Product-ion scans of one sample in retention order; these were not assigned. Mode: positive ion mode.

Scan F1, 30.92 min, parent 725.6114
289.057 28
298.145 24
360.416 21
410.385 12
420.335 13
422.438 13
431.084 98
432.169 100
446.318 11
448.448 19
449.346 40
450.095 18
474.261 46
476.295 21
567.290 14
568.304 12
600.153 19
635.901 18
642.016 22
657.869 16
658.707 23
680.129 43
680.798 43
681.571 19
684.373 22
690.834 25
708.293 37
708.943 23

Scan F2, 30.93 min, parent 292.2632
207.031 2
219.087 100
232.120 4
233.063 3
234.199 4
246.189 6
247.071 3
248.149 5
249.101 2
250.992 3
252.152 3
257.158 2
263.230 2
264.147 7
265.198 2
274.075 29
275.137 10
277.090 2

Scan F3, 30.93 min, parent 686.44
299.840 23
342.741 18
356.064 21
361.047 28
373.210 35
377.913 28
384.187 22
386.013 19
400.164 24
414.263 50
415.053 19
425.161 20
430.008 25
436.147 32
460.342 24
503.273 56
510.403 27
542.334 27
549.742 35
574.494 32
612.341 32
619.001 21
625.988 24
642.521 42
643.285 34
667.479 100
668.469 90
669.637 21

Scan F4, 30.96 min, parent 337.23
182.123 8
211.102 7
224.079 6
226.266 5
229.155 5
253.118 5
263.179 7
264.161 6
265.106 9
268.939 6
276.163 9
277.065 13
278.180 14
279.032 12
291.094 11
292.245 12
293.051 15
294.270 7
295.064 14
296.146 7
301.207 9
302.269 7
306.150 8
308.977 17
310.208 10
319.135 100
320.120 40
323.112 6

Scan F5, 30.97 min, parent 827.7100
347.228 16
413.393 15
427.173 12
436.390 20
469.068 14
473.167 29
478.080 19
487.412 25
507.412 25
519.101 21
535.163 15
549.081 14
549.598 62
571.482 100
573.338 15
638.897 13
668.660 18
671.504 11
695.161 21
758.979 15
759.684 41
765.320 18
767.507 54
783.398 14
784.822 15
809.437 61
810.295 28
811.705 14

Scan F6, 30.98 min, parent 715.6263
309.154 36
363.227 40
376.986 29
383.305 26
396.974 24
412.211 33
450.383 35
456.065 36
467.300 46
502.891 34
532.267 24
561.396 47
565.203 33
569.204 31
587.463 45
598.729 33
629.838 37
631.058 38
646.895 82
647.575 32
655.135 73
656.165 76
668.635 31
669.466 100
680.244 48
684.586 25
685.382 30
697.759 50

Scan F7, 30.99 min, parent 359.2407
190.075 8
216.258 7
250.117 12
272.216 13
274.110 7
277.272 13
278.017 8
286.139 12
289.093 8
290.206 7
296.066 9
299.058 13
300.258 15
301.331 17
302.117 9
313.221 29
314.185 23
315.135 24
316.189 33
317.226 10
318.189 17
322.977 10
329.264 11
331.190 22
332.196 16
340.270 23
341.175 100
342.237 62

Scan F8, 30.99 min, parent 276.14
162.006 8
174.132 8
177.016 6
188.011 5
190.074 10
203.163 6
204.239 13
206.047 7
214.130 6
216.101 18
217.081 24
218.189 7
219.139 4
220.193 6
230.160 28
231.029 8
232.206 15
233.101 9
234.077 18
235.117 4
240.073 7
244.254 4
246.264 7
248.054 13
257.231 6
258.172 100
259.161 12
261.173 8

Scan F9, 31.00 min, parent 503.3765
192.908 25
206.949 11
279.074 9
336.147 8
343.296 9
354.256 12
367.264 12
371.202 8
375.158 19
385.081 11
401.160 8
415.043 11
425.466 13
429.249 15
435.102 15
441.243 16
443.161 13
444.125 27
445.135 13
457.178 28
459.197 22
460.144 24
461.297 10
475.240 23
485.115 89
486.002 43
486.585 24
487.221 100

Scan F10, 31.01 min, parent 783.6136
352.834 13
402.392 38
414.988 13
421.167 16
435.410 18
444.238 30
448.406 13
456.157 18
457.342 21
520.236 19
547.891 17
623.233 16
648.556 18
650.740 46
661.260 13
666.555 33
668.353 100
684.033 21
712.452 21
716.966 19
722.348 29
724.010 24
726.549 19
731.078 15
738.636 16
739.171 17
756.136 14
766.200 79

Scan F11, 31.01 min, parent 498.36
300.322 3
314.058 4
330.098 3
336.285 3
355.088 4
358.010 3
364.307 3
373.296 3
394.474 4
400.487 3
411.264 4
413.225 6
424.868 3
429.354 5
430.059 3
437.285 7
438.353 100
439.404 6
453.284 5
454.246 6
455.354 5
456.041 5
462.246 5
462.984 6
468.261 4
470.254 5
480.321 57
481.222 25

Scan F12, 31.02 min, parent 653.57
245.216 23
303.355 18
337.175 16
369.281 33
448.918 34
478.276 15
479.315 18
480.152 15
490.399 23
493.239 29
509.739 17
517.321 38
521.214 15
551.209 40
556.618 20
565.458 30
567.898 18
584.494 35
585.159 36
593.471 42
594.217 19
606.845 16
609.254 51
610.592 20
617.290 23
625.543 29
635.227 100
639.351 20

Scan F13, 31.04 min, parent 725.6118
220.970 7
387.283 6
402.966 10
407.366 10
431.001 100
435.039 7
445.243 24
448.517 24
449.241 9
473.363 10
489.468 10
535.080 8
551.343 9
565.171 7
579.363 17
597.295 11
624.385 8
636.067 7
656.895 11
657.733 6
679.245 19
681.315 27
682.127 17
683.234 9
701.398 7
706.867 16
707.455 30
708.392 16

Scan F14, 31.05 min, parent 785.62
353.141 29
393.134 32
411.171 28
443.500 32
451.112 49
475.397 47
522.887 39
560.405 28
576.267 30
595.463 36
623.392 26
635.363 48
667.135 27
668.300 40
672.252 25
682.755 55
683.338 100
700.643 35
703.577 27
725.417 24
727.576 56
738.829 96
741.347 47
742.887 50
743.390 69
757.513 34
764.023 38
767.394 78

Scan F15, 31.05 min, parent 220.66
109.928 6
134.113 8
134.962 5
136.124 9
149.026 5
150.057 6
150.959 9
159.858 10
161.079 12
161.980 16
162.986 13
164.053 6
165.022 7
174.057 8
175.134 9
176.073 17
177.081 31
178.029 34
179.123 20
180.051 6
190.021 9
191.054 5
192.034 26
193.203 8
202.063 80
203.023 100
204.089 57
205.068 9

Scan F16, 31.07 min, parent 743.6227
327.051 11
333.091 8
337.078 9
340.237 10
405.159 8
417.197 21
479.134 8
481.547 10
487.075 10
489.258 22
545.251 11
595.484 8
597.651 14
600.673 16
609.247 11
645.346 8
660.175 10
671.290 11
675.226 38
681.475 12
682.952 13
696.784 27
699.578 28
700.461 9
704.943 24
715.667 11
724.796 10
725.352 100

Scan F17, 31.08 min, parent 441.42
226.070 9
227.078 13
240.097 14
244.294 10
288.220 15
299.206 12
311.186 10
314.165 9
315.133 16
323.772 9
357.118 15
360.089 10
373.026 24
379.238 17
381.170 25
382.226 15
383.182 17
395.051 22
396.192 19
397.146 43
398.064 10
399.171 15
400.205 23
405.138 15
413.061 13
414.250 15
423.201 100
424.152 67

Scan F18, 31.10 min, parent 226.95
137.071 2
158.819 100
166.162 3
167.115 4
168.178 3
170.056 3
171.155 3
181.099 4
184.128 5
185.177 5
185.927 4
197.020 2
198.053 5
199.090 8
208.067 15
209.021 10
210.161 5
211.065 3
212.022 2

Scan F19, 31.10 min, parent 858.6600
378.727 11
395.083 13
405.207 24
451.808 17
466.272 17
467.091 12
506.181 14
509.220 21
563.513 18
597.540 24
607.213 20
625.919 14
669.441 44
682.476 23
708.058 19
725.407 34
726.262 100
728.552 19
751.419 18
775.863 18
778.313 14
790.169 51
790.860 25
808.634 22
812.259 11
816.550 71
821.168 16
840.403 13

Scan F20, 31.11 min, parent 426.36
133.068 9
168.062 10
280.152 11
298.045 9
301.072 38
315.073 12
322.156 14
339.211 10
341.248 8
341.953 13
344.937 9
358.177 18
365.177 11
366.202 13
367.014 11
368.148 12
369.111 29
380.147 18
381.212 14
382.110 52
383.219 31
385.184 70
398.174 14
399.180 11
403.196 20
407.336 11
408.194 100
409.085 53

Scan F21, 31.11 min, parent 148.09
99.951 38
108.120 31
120.143 67
129.914 64
131.001 45
133.072 98
134.093 100
140.145 29

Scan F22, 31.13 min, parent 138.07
56.075 22
82.970 5
93.088 6
94.974 25
95.961 55
96.948 100
97.998 6
109.016 22
110.000 66
111.057 60
120.114 21
121.032 34
122.930 8

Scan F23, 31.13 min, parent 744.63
263.099 13
287.092 22
320.308 11
356.282 18
399.073 14
400.162 14
408.928 14
421.005 11
427.215 20
432.065 20
442.232 15
457.142 12
529.219 14
552.420 19
568.389 19
591.488 16
593.722 20
599.903 11
619.227 14
641.238 20
659.095 59
685.122 29
698.039 12
698.781 66
708.681 41
726.372 100
727.416 50
728.658 14

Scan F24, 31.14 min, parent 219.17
120.954 2
149.066 3
159.094 3
160.055 4
161.023 8
163.138 3
173.999 7
175.021 7
176.128 10
176.953 12
177.921 12
189.092 11
190.110 3
191.032 11
192.139 4
201.069 27
202.083 19
203.099 100
204.127 4
210.057 3

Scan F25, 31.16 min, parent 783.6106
402.234 18
405.214 10
442.088 8
451.127 17
451.675 10
459.301 8
473.397 8
501.174 8
545.364 11
553.079 8
563.201 8
569.085 9
576.394 8
646.756 8
651.190 18
668.369 22
673.219 15
684.358 9
698.411 13
725.500 8
728.507 17
730.619 18
736.834 30
737.535 23
747.352 13
755.743 14
765.408 100
766.139 14

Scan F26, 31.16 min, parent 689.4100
345.229 23
347.140 31
350.218 20
374.174 20
391.231 64
425.285 34
457.177 53
460.128 51
481.408 45
521.147 22
527.298 23
534.520 23
544.268 22
546.142 45
553.387 22
563.392 32
570.596 26
572.728 25
609.230 37
621.100 48
621.831 33
625.184 46
631.638 23
632.681 36
636.883 23
642.586 64
643.325 100
646.312 61

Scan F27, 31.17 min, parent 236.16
107.893 10
120.983 6
124.023 7
136.051 14
150.033 9
154.068 5
163.108 6
164.175 11
165.094 10
166.135 10
167.036 7
168.163 5
175.002 5
175.883 15
177.096 32
178.207 10
180.151 11
190.001 27
191.193 8
192.178 19
193.224 14
194.067 40
195.033 5
200.257 11
206.149 10
208.076 32
218.077 100
219.091 33

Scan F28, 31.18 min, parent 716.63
306.370 37
310.216 30
325.342 35
385.247 28
403.437 23
405.212 38
407.407 25
410.093 26
423.153 38
429.311 37
453.368 36
459.253 26
500.124 30
513.322 26
532.187 45
540.181 25
555.909 36
573.422 28
575.531 56
613.375 27
616.394 32
631.076 23
670.668 100
673.138 43
688.420 36
698.352 64
699.332 65
702.236 24

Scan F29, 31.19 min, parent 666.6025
268.185 19
315.119 23
335.169 30
355.421 33
390.800 20
393.230 27
423.128 23
465.463 19
481.331 19
491.068 53
507.400 39
520.443 27
579.177 40
592.379 25
597.269 32
598.324 27
598.897 53
602.331 60
606.569 45
610.480 19
619.954 39
621.521 54
622.207 28
624.171 26
631.190 23
639.226 63
648.305 100
649.199 85

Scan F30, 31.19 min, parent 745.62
357.226 21
360.978 17
383.137 25
437.154 28
463.327 24
491.493 24
497.930 16
507.427 23
522.976 36
553.148 21
576.536 18
577.401 24
586.757 20
609.069 18
642.065 18
660.125 21
663.171 19
677.243 43
683.516 26
685.303 34
686.953 17
696.946 27
699.072 66
701.502 32
702.255 16
709.394 33
727.138 100
728.561 27

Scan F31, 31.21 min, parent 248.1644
124.080 4
148.129 4
162.009 7
163.041 4
174.152 7
175.213 4
176.038 6
178.191 10
186.152 5
188.029 7
189.122 12
189.996 17
191.071 7
192.136 5
202.133 11
203.113 12
203.987 13
205.102 16
205.986 22
207.112 6
212.048 6
216.226 5
217.195 4
219.158 5
220.105 18
230.182 100
231.080 31
233.088 8

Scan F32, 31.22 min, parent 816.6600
353.235 8
373.024 8
395.095 7
401.370 5
424.146 5
453.484 6
469.286 5
473.932 7
496.575 13
516.241 7
557.175 13
582.415 10
612.871 19
640.577 11
641.782 7
663.422 6
666.154 5
670.699 8
680.459 11
694.531 14
726.427 13
757.660 8
758.359 100
769.642 20
772.467 7
774.367 51
776.559 6
798.696 15

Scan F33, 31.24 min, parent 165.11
58.994 5
82.119 2
82.920 21
94.958 4
106.961 3
122.036 11
123.050 8
123.987 72
137.135 7
137.962 9
147.028 22
147.935 100
149.934 5
156.160 7

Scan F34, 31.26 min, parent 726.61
252.185 8
331.028 10
332.960 10
367.105 15
377.334 10
417.052 8
422.141 16
431.188 82
432.179 100
445.466 10
448.362 12
449.388 26
473.305 17
485.312 10
497.137 9
589.752 16
598.332 22
610.146 8
641.124 9
645.012 9
658.798 8
667.255 9
680.494 12
682.395 14
690.176 8
691.455 11
698.394 10
718.327 11

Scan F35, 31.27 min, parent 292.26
203.976 2
206.987 2
219.202 100
232.080 4
233.133 4
246.032 4
247.228 2
248.039 5
249.145 3
250.106 2
251.049 3
252.062 2
262.020 2
264.125 6
265.042 3
274.171 21
275.089 11

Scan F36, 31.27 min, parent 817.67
311.053 26
369.965 20
372.965 22
427.227 33
439.055 28
449.530 46
469.313 17
520.256 23
532.237 17
555.037 17
561.255 23
567.490 16
586.237 23
668.050 27
669.610 32
680.823 39
689.040 34
715.418 37
727.347 23
745.479 17
759.368 99
771.009 100
771.765 24
773.297 44
775.495 77
779.580 23
799.428 86
801.387 18

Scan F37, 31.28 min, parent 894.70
328.910 45
345.944 28
436.244 34
463.259 39
470.094 33
472.868 48
491.260 44
499.156 39
540.279 27
613.620 21
624.985 34
670.055 38
744.269 30
774.628 26
776.006 28
777.568 38
778.367 60
795.670 25
796.322 100
826.151 77
830.911 28
836.283 21
848.205 26
849.466 52
850.464 22
863.367 68
875.804 55
876.482 73

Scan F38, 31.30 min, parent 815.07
234.019 28
388.245 29
389.959 20
393.327 40
410.825 26
429.258 23
439.250 26
456.087 27
482.580 23
493.248 40
515.353 26
552.987 31
652.486 37
655.309 29
656.281 52
669.427 55
678.720 27
691.874 36
695.255 37
754.535 71
756.648 19
768.409 23
769.160 21
770.487 68
771.257 23
772.530 21
796.307 100
797.054 69

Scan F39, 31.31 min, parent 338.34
135.020 6
149.095 5
163.037 4
198.185 5
204.873 4
223.113 6
226.106 6
233.202 5
247.267 5
252.181 6
254.240 11
256.245 6
265.139 4
278.177 12
279.014 5
280.219 7
292.024 7
294.179 9
295.077 14
296.174 12
297.268 8
302.176 10
303.279 57
308.206 4
310.157 11
311.173 7
320.094 33
321.289 100

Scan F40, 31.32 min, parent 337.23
199.904 7
203.060 7
237.165 11
238.089 8
263.132 10
264.147 7
265.234 7
269.124 14
270.339 7
275.290 8
277.156 15
278.080 25
278.943 16
280.156 12
291.115 23
292.074 12
293.082 38
294.243 16
295.212 35
296.108 13
300.984 10
305.145 7
307.173 13
309.227 29
318.340 21
319.152 100
320.150 46
323.221 12

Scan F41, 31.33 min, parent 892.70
372.151 77
373.255 41
419.329 37
428.028 37
436.146 31
458.278 46
458.924 66
464.844 52
490.122 31
503.329 61
504.114 28
511.431 52
520.062 54
528.417 45
533.366 29
588.100 59
609.338 31
629.545 64
755.803 54
756.794 51
766.039 29
805.563 59
817.805 100
845.283 30
846.284 31
850.428 52
864.596 64
874.493 69

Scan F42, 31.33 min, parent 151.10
68.944 16
81.005 7
95.125 10
108.101 6
108.938 53
109.909 56
110.972 6
115.038 3
123.036 28
123.934 36
130.070 15
133.051 35
133.954 100
136.934 11
142.115 4

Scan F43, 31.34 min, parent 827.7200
389.335 17
428.230 17
444.238 23
464.728 16
480.368 16
494.349 23
500.009 28
501.176 15
523.458 24
533.580 23
534.113 29
549.523 40
571.492 100
573.510 26
612.088 15
650.925 31
653.317 15
671.531 16
683.177 21
690.913 33
712.507 43
737.980 20
758.652 17
781.333 19
783.509 18
790.914 18
808.838 48
810.308 27

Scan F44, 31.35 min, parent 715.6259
284.299 27
285.032 27
392.976 26
399.185 30
404.302 35
413.087 40
417.269 37
456.181 27
473.181 47
493.050 33
499.324 36
543.314 30
571.248 42
578.593 64
587.227 27
595.163 42
603.168 27
613.487 35
631.300 34
640.240 42
646.896 31
647.735 35
657.305 77
668.942 100
671.595 36
679.314 89
697.362 59
698.173 47

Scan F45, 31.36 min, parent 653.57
329.367 6
339.417 8
356.063 5
356.991 5
377.409 5
383.291 12
384.876 6
389.144 6
445.220 8
464.486 6
473.347 7
477.378 6
491.281 12
516.777 13
524.993 10
526.553 7
555.246 9
574.657 5
584.956 7
594.564 8
595.289 7
606.743 5
607.489 6
609.210 17
610.352 7
635.150 33
636.252 20
653.570 100

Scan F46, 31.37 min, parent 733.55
295.028 24
343.196 28
347.149 22
360.173 31
361.216 17
383.099 15
391.069 26
412.260 31
417.356 15
421.248 13
425.388 14
430.151 13
449.387 14
453.038 13
546.493 29
601.570 19
604.180 21
619.635 20
626.476 24
645.658 27
647.236 14
664.796 81
673.347 26
687.114 100
689.205 17
698.186 15
714.952 15
715.452 61

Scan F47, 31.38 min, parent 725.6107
246.904 4
276.176 4
305.199 4
349.317 4
404.151 5
431.014 100
433.396 6
449.169 4
458.405 4
461.035 5
471.953 9
473.299 8
511.503 5
543.114 4
567.472 3
586.832 4
588.669 14
615.112 3
639.795 9
657.092 6
657.747 14
665.238 4
678.951 5
683.263 10
689.466 3
707.468 11
708.190 8
708.697 5

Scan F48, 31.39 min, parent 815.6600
383.135 9
383.896 10
395.089 9
413.296 10
423.178 13
449.131 13
451.211 12
482.248 9
483.313 12
504.222 11
558.596 11
685.619 15
700.642 13
712.542 14
725.242 12
731.386 13
746.403 10
747.481 10
757.530 100
767.638 10
769.730 14
771.115 10
773.440 70
774.655 21
775.210 16
779.145 18
785.091 22
797.408 17

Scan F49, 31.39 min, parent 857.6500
323.898 20
412.494 24
447.414 27
490.683 46
546.097 24
581.127 27
601.393 24
623.012 17
655.897 19
697.404 20
720.854 40
721.788 36
725.371 28
728.749 19
738.915 23
753.869 18
756.651 35
757.647 100
766.497 29
777.482 24
788.677 32
789.589 29
795.360 28
810.726 67
811.727 37
815.147 53
815.773 52
838.905 55

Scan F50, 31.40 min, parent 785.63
303.142 16
413.387 18
414.924 18
431.056 48
443.311 16
476.976 19
489.341 21
505.243 21
529.634 17
548.479 21
549.036 20
550.393 20
625.292 26
647.287 26
667.181 21
678.642 24
683.252 54
700.994 30
716.858 39
725.336 18
726.442 41
738.792 21
739.539 34
741.318 23
743.428 61
749.108 28
763.440 20
767.376 100

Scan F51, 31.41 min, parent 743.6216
310.064 16
317.224 15
369.868 18
375.257 14
396.171 29
427.438 26
433.333 16
445.175 19
491.457 17
533.193 15
606.138 20
606.933 30
607.605 14
627.216 21
629.036 24
649.712 20
656.160 14
675.077 27
683.329 21
696.892 23
697.470 26
698.668 16
700.655 23
713.300 20
714.338 17
725.304 100
726.178 30
727.744 44

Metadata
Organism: Ircinia campana
Mass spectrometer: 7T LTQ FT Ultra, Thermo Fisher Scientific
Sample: material: seawater dissolved organic matter extract; treatment: inhalant reef water; method: reverse phase LC, positive ESI, FT-ICR; setting: near-shore hard bottom reef
Dataset: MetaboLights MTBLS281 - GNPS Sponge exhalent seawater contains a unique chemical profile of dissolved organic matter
